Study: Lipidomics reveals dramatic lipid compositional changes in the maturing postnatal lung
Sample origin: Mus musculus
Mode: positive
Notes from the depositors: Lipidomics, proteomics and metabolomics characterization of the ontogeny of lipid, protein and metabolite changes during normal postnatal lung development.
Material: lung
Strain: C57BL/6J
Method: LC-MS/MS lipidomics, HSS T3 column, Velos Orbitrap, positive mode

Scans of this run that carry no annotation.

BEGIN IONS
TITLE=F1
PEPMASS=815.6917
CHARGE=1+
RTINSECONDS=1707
183.9560 999
185.0084 66
629.4764 159
630.5253 979
631.2598 58
755.6868 61
756.5756 66
757.6158 77
797.5809 346
798.5315 135
END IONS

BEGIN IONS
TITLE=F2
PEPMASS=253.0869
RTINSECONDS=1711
138.0931 387
193.1326 93
195.1108 133
196.1418 575
210.1851 50
210.9822 207
217.1637 47
221.1472 41
235.1611 999
236.1526 447
END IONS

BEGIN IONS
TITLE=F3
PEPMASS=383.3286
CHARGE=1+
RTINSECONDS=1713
103.1014 97
163.1124 175
175.0646 96
207.0511 96
247.1487 452
323.1230 189
324.2616 100
327.0490 83
365.2204 999
366.2342 161
END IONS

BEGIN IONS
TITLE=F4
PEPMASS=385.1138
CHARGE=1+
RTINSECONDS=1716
97.1242 49
109.0947 49
162.9886 440
241.1131 56
259.2335 45
281.0144 47
313.2967 47
324.3964 61
367.2507 999
368.1333 63
END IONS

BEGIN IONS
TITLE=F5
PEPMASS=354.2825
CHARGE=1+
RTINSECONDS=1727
103.0613 999
175.0299 685
266.9933 98
336.2883 102
337.2078 365
END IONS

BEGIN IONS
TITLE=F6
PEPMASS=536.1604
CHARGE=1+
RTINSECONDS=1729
149.0436 455
167.0539 164
221.0825 88
223.0617 102
281.0487 521
299.0592 999
344.9733 222
359.0253 149
415.0333 388
476.3185 99
END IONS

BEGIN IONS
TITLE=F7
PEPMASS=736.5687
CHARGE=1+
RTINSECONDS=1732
124.9989 32
184.0719 999
185.0754 242
186.0762 101
END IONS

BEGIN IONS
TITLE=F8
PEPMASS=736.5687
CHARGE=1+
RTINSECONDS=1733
183.9702 999
185.0356 376
186.0177 126
551.4735 74
574.4208 357
575.3739 76
595.4403 52
718.4791 141
719.4167 78
736.5616 101
END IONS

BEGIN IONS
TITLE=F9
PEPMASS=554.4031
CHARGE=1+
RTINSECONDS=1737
104.1063 469
105.1095 136
124.9989 52
184.0718 999
185.0754 361
186.0760 230
536.3930 66
554.4060 33
END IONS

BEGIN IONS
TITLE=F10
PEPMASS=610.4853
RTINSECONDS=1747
311.2093 254
355.0215 389
355.9947 98
592.5189 53
593.4376 999
END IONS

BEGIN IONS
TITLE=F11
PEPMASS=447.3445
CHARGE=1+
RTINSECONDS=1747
149.0221 945
161.0560 999
216.1364 593
230.1521 789
245.1628 556
361.0224 347
387.2853 348
389.2188 334
391.2334 423
430.2719 365
END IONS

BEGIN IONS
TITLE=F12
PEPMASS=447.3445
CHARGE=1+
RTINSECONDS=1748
141.0885 724
287.7735 83
289.1088 999
307.2256 213
373.3894 76
387.2693 126
402.8015 72
429.3653 464
430.2739 235
431.0520 554
END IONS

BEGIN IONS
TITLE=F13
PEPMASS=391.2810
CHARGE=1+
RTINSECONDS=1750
113.0810 364
148.9672 999
166.9904 181
261.0672 211
279.0874 928
279.7094 32
333.2568 32
373.3119 66
374.2439 61
391.2834 37
END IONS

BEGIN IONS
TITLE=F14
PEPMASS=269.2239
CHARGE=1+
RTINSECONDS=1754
93.0764 85
159.1261 114
175.1045 127
187.0512 89
189.1737 92
199.1623 101
213.0789 347
227.1153 165
233.1975 144
251.1382 999
END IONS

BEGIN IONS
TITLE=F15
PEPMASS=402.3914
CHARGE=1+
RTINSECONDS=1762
279.2868 63
297.1801 156
339.1352 148
357.2454 999
366.3020 123
384.3528 286
385.3238 82
END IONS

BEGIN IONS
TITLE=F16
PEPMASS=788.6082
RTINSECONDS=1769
183.9672 779
184.9766 42
603.5270 999
647.5032 111
728.3944 58
729.5336 91
756.5027 55
770.5253 157
END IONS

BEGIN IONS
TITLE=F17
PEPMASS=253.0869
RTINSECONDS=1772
138.0872 308
180.1514 43
193.0930 59
195.1028 215
196.1416 719
207.2114 45
211.0588 265
217.2244 83
235.1691 999
236.2396 339
END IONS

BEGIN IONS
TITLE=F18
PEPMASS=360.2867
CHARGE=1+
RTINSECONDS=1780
135.0505 312
161.0488 274
175.0709 284
201.0912 336
215.1418 382
269.2218 325
293.1793 454
311.2009 597
342.2492 280
343.2910 999
END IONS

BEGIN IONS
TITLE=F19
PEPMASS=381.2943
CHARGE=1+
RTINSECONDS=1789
123.0953 34
265.3218 43
269.2437 41
307.2457 70
321.2554 118
323.1883 55
335.4121 26
345.3699 27
363.2640 341
381.2988 999
END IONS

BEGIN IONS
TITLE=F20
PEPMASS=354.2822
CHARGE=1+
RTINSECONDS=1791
103.0110 999
175.0208 699
336.3664 70
337.1392 361
END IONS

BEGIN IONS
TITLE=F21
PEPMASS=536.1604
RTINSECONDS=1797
149.0436 394
167.0540 136
221.0825 83
223.0617 104
281.0487 547
299.0591 999
341.0152 66
344.9736 136
359.0256 152
415.0334 515
END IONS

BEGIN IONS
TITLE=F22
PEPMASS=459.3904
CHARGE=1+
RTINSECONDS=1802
154.9400 112
175.0265 522
194.1165 103
291.0771 226
313.2672 102
341.2347 156
347.1375 830
403.1999 999
429.3350 105
459.3851 288
END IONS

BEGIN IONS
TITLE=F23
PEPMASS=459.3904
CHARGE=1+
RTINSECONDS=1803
354.0120 130
355.1058 135
399.2622 430
400.2789 257
403.2175 999
414.2970 170
424.2217 100
427.2845 100
441.3353 505
442.3462 196
END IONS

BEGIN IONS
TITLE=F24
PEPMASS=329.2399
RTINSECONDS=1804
174.9108 122
237.1839 156
250.9435 479
252.9127 999
255.1205 191
269.1520 223
283.2130 128
293.2652 108
311.0604 721
312.1458 177
END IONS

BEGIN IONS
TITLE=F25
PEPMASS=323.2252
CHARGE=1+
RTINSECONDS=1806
179.0034 154
211.1029 106
262.3264 146
263.1569 241
278.3444 79
287.3599 182
291.2473 347
295.1329 127
305.2711 999
306.2213 77
END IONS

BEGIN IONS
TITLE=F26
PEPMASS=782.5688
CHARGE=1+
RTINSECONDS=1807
184.0009 999
599.4741 106
641.5078 72
722.5377 31
723.4957 547
724.4169 57
764.5574 83
END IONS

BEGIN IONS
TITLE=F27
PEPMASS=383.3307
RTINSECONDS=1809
163.2124 36
177.1240 40
229.2891 33
247.1594 110
271.1911 59
323.1895 999
324.2194 196
325.2848 41
341.2234 36
365.2896 388
END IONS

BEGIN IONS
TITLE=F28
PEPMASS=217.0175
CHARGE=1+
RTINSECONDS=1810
133.0145 120
157.0606 288
158.0593 460
159.0287 142
173.1288 195
176.0779 201
189.2155 131
198.1544 261
199.1721 999
200.1970 170
END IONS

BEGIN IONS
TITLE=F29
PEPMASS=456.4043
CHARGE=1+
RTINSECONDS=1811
295.2705 71
323.2938 34
397.2907 999
398.3485 188
411.2780 43
438.3726 123
439.3707 158
456.4005 855
END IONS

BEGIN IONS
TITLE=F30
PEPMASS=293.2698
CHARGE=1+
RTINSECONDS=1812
124.0464 90
138.0386 171
153.1414 79
164.0666 160
178.1197 115
221.1166 999
236.1677 773
250.1410 473
275.1852 96
276.2448 130
END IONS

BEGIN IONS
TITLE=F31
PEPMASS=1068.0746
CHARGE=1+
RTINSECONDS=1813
112.0750 999
576.0777 445
604.0724 889
END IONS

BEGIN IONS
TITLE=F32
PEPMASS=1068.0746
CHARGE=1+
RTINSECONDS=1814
576.0200 308
604.0396 999
605.1248 38
1049.9591 82
1050.9868 113
END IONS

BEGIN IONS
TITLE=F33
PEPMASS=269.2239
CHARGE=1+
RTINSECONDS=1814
95.0777 201
107.0713 191
159.0544 292
173.0533 296
175.0592 403
189.1944 297
199.1394 253
213.0888 952
227.1270 366
251.1248 999
END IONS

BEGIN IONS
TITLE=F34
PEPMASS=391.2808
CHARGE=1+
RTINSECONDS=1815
71.0973 206
85.1108 89
113.0699 447
141.1649 59
149.0108 856
166.9963 173
233.0995 129
260.2574 51
261.1250 409
279.1008 999
END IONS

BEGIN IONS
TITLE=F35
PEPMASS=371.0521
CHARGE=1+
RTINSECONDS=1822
129.0407 54
194.9460 317
259.1007 173
295.0214 130
311.1111 397
312.1784 82
328.9330 999
353.1115 311
355.0922 138
371.0524 75
END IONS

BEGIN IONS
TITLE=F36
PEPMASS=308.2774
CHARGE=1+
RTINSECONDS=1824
138.1168 162
139.0719 121
178.2178 186
179.1986 153
235.1989 230
236.2631 908
250.2235 394
251.2425 999
290.2146 334
291.2353 332
END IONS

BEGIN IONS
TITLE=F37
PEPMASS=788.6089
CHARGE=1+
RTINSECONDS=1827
183.9885 999
184.9340 42
504.3644 45
603.5253 409
770.5192 125
771.5527 61
END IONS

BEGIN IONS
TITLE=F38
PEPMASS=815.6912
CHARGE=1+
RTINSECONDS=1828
183.9664 999
457.2124 208
479.2414 305
505.2683 89
630.5562 390
674.6056 56
757.5016 61
797.5989 380
798.6736 63
799.5864 97
END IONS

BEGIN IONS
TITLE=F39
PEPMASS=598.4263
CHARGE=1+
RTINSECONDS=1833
405.3191 999
467.2597 58
535.3937 129
540.3738 84
544.5792 51
545.3652 699
553.3391 81
563.4508 185
580.4277 295
581.3604 886
END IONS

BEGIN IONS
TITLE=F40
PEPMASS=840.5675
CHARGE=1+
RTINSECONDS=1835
184.0022 195
482.1447 32
506.2397 34
655.5209 999
781.4866 66
822.6279 162
END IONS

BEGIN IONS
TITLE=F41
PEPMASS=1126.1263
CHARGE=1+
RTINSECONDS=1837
819.5441 494
841.4564 999
842.3468 322
933.3350 290
982.9764 274
1041.5764 631
1065.7250 303
1066.7351 457
1107.7571 811
1108.8323 424
END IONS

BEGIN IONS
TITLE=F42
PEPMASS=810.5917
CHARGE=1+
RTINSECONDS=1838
183.9938 999
625.5435 427
627.5367 135
669.5879 163
729.4016 65
750.5557 89
751.4703 761
752.4662 218
792.4442 212
793.4998 122
END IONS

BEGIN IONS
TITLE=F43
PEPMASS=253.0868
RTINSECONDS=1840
138.0772 273
169.0341 37
178.2031 169
193.0908 57
195.1113 127
196.1258 506
210.9660 264
217.1838 62
235.1845 999
236.1917 413
END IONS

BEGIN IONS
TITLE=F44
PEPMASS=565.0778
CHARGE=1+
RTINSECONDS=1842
116.9669 99
144.1502 45
184.0715 129
195.0345 999
210.1638 46
260.1054 47
268.9471 46
310.9958 82
329.0040 184
371.0506 154
END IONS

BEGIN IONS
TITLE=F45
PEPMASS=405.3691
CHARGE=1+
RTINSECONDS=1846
149.0374 271
275.2052 206
303.0955 251
345.0731 450
347.1863 299
361.3031 204
363.2104 277
370.2920 307
387.3283 999
388.1970 627
END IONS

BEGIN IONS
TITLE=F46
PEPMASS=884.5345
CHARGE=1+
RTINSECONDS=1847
184.0716 999
270.8036 43
271.3029 46
400.1587 54
439.0555 45
483.1834 89
509.2001 142
685.1014 44
797.5016 460
873.4521 51
END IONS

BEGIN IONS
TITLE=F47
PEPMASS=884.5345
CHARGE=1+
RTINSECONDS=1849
483.2158 291
509.2632 214
600.3416 195
699.6527 699
797.5962 999
798.6154 369
824.4888 275
866.5190 771
867.2651 348
884.5403 503
END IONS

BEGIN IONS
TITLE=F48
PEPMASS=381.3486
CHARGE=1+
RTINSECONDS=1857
147.0044 567
161.1546 731
203.1190 806
245.2377 675
255.2561 732
257.1758 793
271.3005 576
297.3309 569
311.1991 999
363.2500 829
END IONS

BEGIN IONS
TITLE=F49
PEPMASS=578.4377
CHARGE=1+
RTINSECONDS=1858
104.1063 459
184.0717 999
560.4010 70
END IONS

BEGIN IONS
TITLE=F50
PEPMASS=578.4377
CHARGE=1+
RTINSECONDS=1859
184.0295 203
381.2373 41
518.4854 54
543.4656 38
560.4005 999
561.4236 111
END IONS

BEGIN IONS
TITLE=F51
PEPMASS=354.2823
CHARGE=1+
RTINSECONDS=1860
103.0329 999
175.0246 663
267.0706 36
336.2306 85
337.1942 357
END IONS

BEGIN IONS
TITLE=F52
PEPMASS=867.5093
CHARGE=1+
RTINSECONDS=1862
184.0605 92
385.1957 999
483.2787 90
682.6241 367
695.5419 247
769.6111 95
780.6106 100
782.6282 146
808.5751 141
849.5731 628
END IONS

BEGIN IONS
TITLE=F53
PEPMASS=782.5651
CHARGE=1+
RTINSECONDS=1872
184.0122 999
361.1450 55
422.3361 81
496.3861 42
589.0713 41
599.4506 120
641.5943 152
723.4799 496
724.4928 108
764.6227 94
END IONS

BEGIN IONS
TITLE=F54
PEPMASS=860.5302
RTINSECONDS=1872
184.0717 999
207.9962 454
617.8385 35
653.5422 124
675.5217 139
675.8521 40
677.4658 49
677.5466 54
693.5582 37
773.4989 137
END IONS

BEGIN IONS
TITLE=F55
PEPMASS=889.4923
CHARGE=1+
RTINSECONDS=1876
407.2114 136
487.1953 69
505.2051 999
871.4811 112
END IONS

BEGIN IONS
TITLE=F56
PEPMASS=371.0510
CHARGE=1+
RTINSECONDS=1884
128.9961 84
195.0120 240
241.1414 99
259.1460 265
295.0140 139
311.1347 193
312.1241 67
328.9443 999
353.1631 215
355.0568 203
END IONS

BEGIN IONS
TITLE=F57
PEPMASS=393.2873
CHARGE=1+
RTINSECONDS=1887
113.0890 446
114.0815 286
148.9786 793
149.9624 691
150.9698 402
279.1627 263
280.1216 755
281.1309 999
333.2441 489
375.2524 362
END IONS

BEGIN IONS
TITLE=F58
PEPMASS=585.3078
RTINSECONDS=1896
194.9780 699
353.1284 164
365.3708 194
425.3368 201
503.0921 263
522.0949 228
522.8009 171
525.2626 409
567.4131 999
568.4144 428
END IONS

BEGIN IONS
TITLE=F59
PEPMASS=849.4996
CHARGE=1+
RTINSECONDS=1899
293.2767 175
311.2139 165
385.3117 999
550.0880 110
621.5781 121
695.6320 120
775.4927 120
789.5367 155
831.6643 413
832.5076 105
END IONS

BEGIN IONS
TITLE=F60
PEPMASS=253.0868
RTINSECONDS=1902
138.0476 334
154.1646 60
178.0659 215
193.0523 101
196.0866 664
207.1949 61
210.8260 224
217.1246 101
235.1095 999
236.1289 489
END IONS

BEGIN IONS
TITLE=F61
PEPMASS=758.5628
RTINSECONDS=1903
183.9616 999
280.9604 110
341.0436 31
429.1069 36
502.9470 102
617.6040 44
699.5603 96
740.4883 56
END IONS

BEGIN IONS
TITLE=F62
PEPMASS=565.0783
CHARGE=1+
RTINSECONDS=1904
116.9671 122
184.0710 127
195.0343 999
268.9472 93
310.9959 104
329.0034 131
353.0455 66
371.0504 197
468.2987 50
509.1305 56
END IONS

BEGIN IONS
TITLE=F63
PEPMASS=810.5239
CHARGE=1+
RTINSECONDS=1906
184.0159 999
185.0818 47
625.5325 394
669.6257 180
712.6628 52
725.5215 84
750.4940 59
751.5116 480
752.5999 108
792.5968 157
END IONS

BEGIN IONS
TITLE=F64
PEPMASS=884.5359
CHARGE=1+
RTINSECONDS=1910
483.2935 513
509.2057 833
797.5636 974
798.4510 264
824.6294 344
825.5074 416
840.1649 163
862.8801 173
866.6521 999
867.5051 330
END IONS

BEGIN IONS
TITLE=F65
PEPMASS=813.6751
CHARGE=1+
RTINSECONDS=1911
184.0184 611
208.0425 38
627.7495 59
628.5447 999
673.5565 46
715.5807 42
728.5598 56
754.6393 53
795.6285 155
796.6332 62
END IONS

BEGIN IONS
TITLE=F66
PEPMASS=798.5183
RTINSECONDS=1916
184.0513 54
313.2368 141
327.1746 807
401.2439 97
639.5991 192
657.4479 999
658.5374 34
762.4939 50
780.4767 277
781.5516 35
END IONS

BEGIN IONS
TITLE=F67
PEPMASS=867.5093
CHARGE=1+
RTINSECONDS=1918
311.2347 171
385.2925 999
387.3268 80
481.4127 79
483.2309 116
682.5865 446
695.5062 262
782.6080 95
807.5380 79
849.4943 623
END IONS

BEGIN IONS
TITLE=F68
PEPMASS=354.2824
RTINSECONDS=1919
88.0706 40
103.0412 999
175.0817 662
336.1677 73
337.1912 308
END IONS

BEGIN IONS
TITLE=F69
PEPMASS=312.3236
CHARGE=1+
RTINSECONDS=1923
215.1515 238
239.2517 264
253.1774 434
254.2520 508
270.1737 263
271.1942 313
276.1986 228
284.2743 289
294.2338 999
295.1479 641
END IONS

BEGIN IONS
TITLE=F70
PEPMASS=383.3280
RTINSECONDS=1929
163.0617 122
175.1484 79
229.1794 80
239.2884 93
247.2991 355
253.2695 107
323.1458 100
355.3937 122
365.4010 999
366.2675 131
END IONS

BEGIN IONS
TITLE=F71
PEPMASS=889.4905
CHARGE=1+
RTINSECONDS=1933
407.2032 104
487.1654 80
505.1610 999
505.8213 61
871.4628 117
END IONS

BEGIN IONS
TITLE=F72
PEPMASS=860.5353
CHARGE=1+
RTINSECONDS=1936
110.0204 56
120.9654 136
124.9983 53
146.9805 55
184.0718 999
185.0747 74
207.9961 209
459.1851 76
483.1832 53
509.2001 96
END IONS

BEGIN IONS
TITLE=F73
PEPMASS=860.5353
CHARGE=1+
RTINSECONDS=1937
459.1460 160
509.1341 191
653.6237 370
674.9150 161
675.6929 999
762.7053 151
773.6234 317
800.6431 131
801.5453 229
842.6215 370
END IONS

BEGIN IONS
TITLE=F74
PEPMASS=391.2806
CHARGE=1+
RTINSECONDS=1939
71.0557 116
113.0533 380
148.9441 937
167.0279 203
261.0007 216
279.0820 999
END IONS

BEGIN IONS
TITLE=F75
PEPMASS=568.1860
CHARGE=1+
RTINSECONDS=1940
104.1063 343
105.1101 103
173.1157 43
184.0717 999
185.0751 222
186.0773 84
486.4108 47
501.8541 39
501.9096 36
549.4010 88
END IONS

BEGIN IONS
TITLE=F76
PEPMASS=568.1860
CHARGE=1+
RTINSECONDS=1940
184.0670 96
185.0423 36
371.0520 308
519.1278 999
523.4750 48
549.3900 430
550.4395 250
551.2261 40
END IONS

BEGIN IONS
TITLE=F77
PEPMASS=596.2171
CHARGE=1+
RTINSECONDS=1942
355.2091 61
371.0295 377
503.2249 51
519.1022 999
533.3447 33
538.4164 32
578.4750 144
END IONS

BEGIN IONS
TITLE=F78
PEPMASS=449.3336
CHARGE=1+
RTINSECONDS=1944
291.2050 188
313.2175 125
361.2545 301
368.3488 154
389.1409 152
393.2136 136
404.1913 273
431.1986 999
432.2262 447
433.0086 262
END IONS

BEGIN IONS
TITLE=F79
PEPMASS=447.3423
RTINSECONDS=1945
141.0713 586
253.1882 66
289.1312 999
307.1703 370
402.3163 79
429.3547 335
430.4221 130
431.0520 612
432.0185 64
439.1225 79
END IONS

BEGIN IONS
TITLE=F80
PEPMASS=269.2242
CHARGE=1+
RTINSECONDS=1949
93.1256 148
159.1017 177
175.0833 191
177.1404 156
189.1183 214
199.1398 217
213.1031 498
227.1512 243
233.2610 168
251.1276 999
END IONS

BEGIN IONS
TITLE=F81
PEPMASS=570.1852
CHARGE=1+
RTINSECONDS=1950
311.2818 254
371.1308 190
373.1674 305
465.2876 178
507.2015 150
511.2923 179
521.1558 999
534.5489 182
552.4803 348
553.4736 843
END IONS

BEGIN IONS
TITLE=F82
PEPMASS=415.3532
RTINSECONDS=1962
175.0957 45
229.1605 52
243.2312 43
271.1191 59
327.0624 81
338.2376 620
339.2085 46
379.2917 485
397.2916 999
398.2768 95
END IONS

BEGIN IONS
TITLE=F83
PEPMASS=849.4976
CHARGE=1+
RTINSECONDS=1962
131.0833 51
155.0091 52
184.0719 999
185.0747 135
213.1609 53
267.2059 58
293.2252 128
311.2343 167
385.2709 434
849.5020 469
END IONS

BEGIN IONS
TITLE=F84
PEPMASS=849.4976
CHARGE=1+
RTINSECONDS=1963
293.2743 150
385.2568 999
465.3757 166
664.6486 264
695.5051 156
757.4653 116
789.6058 178
790.4502 155
831.4780 833
832.5750 167
END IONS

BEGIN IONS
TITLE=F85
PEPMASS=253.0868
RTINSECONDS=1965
138.1030 382
178.1701 212
193.1737 85
195.0413 161
196.1551 766
210.1609 70
211.0378 212
217.2058 60
235.1561 999
236.1400 459
END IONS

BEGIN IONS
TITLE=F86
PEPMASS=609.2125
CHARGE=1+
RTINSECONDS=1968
355.0881 663
399.4578 96
447.2730 111
535.3998 185
551.4778 123
573.4015 146
579.3337 94
590.5405 140
591.5040 999
592.3245 134
END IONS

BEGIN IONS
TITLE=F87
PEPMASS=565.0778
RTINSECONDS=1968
104.1063 719
116.9675 167
149.0440 180
184.0717 308
195.0344 999
268.9480 74
310.9944 50
329.0034 104
371.0526 135
503.2810 58
END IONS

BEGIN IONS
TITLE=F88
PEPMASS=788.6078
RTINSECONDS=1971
183.9896 999
185.0004 41
513.3868 48
602.6554 30
603.5697 663
604.4020 36
617.5082 57
647.4821 109
729.6000 59
770.6790 108
END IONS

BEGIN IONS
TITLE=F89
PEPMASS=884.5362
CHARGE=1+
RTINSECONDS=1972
288.2932 162
624.5139 433
699.5461 689
797.5328 999
824.4620 289
825.6808 349
848.5031 374
849.3043 170
854.5277 170
866.6034 830
END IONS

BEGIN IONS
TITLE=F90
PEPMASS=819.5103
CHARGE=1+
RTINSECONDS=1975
95.0852 32
98.9839 34
124.9987 61
184.0717 999
185.0759 118
311.2342 35
337.2712 116
385.2703 45
END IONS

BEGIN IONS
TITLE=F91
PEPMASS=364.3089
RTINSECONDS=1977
123.0706 61
163.1245 57
190.1953 64
248.1388 88
265.3112 61
287.1558 62
305.2404 92
315.2572 124
346.1576 203
347.2583 999
END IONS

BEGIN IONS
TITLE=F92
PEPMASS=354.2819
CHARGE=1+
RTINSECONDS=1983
103.0480 999
175.0333 651
336.2503 69
337.2018 354
END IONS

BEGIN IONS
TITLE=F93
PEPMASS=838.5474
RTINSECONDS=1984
183.9855 49
602.3040 33
653.5200 999
654.1927 44
697.5544 35
779.5919 176
795.3073 32
820.5560 119
838.5492 74
END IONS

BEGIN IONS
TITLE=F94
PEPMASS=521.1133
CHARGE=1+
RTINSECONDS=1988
223.1881 158
280.9911 229
297.0690 113
298.9591 67
366.4192 204
367.3490 165
391.4565 76
463.4494 132
502.4413 672
503.3397 999
END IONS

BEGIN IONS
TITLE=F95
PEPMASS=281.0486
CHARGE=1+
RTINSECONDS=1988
165.1483 94
169.0816 55
209.1231 100
221.1225 236
222.1229 72
224.2101 69
236.2616 54
245.1709 143
263.1342 999
264.2170 159
END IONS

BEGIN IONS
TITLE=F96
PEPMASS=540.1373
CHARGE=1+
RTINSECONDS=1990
104.1063 999
105.1096 244
184.0715 185
185.0751 53
300.0652 36
337.1971 30
428.3495 43
479.2828 117
END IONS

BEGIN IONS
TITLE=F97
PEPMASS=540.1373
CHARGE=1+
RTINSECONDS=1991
437.2016 107
465.9384 102
477.4854 228
479.2977 544
480.1648 124
495.4055 129
507.0568 394
521.6754 360
522.3496 506
523.1569 999
END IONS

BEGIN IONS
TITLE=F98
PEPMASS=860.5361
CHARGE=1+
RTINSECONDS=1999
675.6406 999
719.2719 124
773.6107 501
786.3342 302
800.3690 107
801.5587 396
816.2537 244
824.5515 154
842.5387 458
843.5886 130
END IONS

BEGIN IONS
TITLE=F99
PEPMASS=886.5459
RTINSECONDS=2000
485.2628 802
509.2908 999
625.6788 228
626.5386 707
701.6503 275
799.6278 174
812.4698 310
827.6213 353
868.5830 390
869.4843 215
END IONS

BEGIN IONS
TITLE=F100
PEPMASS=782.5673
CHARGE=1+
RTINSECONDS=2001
184.0028 999
364.2368 393
419.2675 477
422.3095 88
544.3134 257
599.5170 111
641.4963 736
723.5112 474
724.5577 83
764.4969 426
END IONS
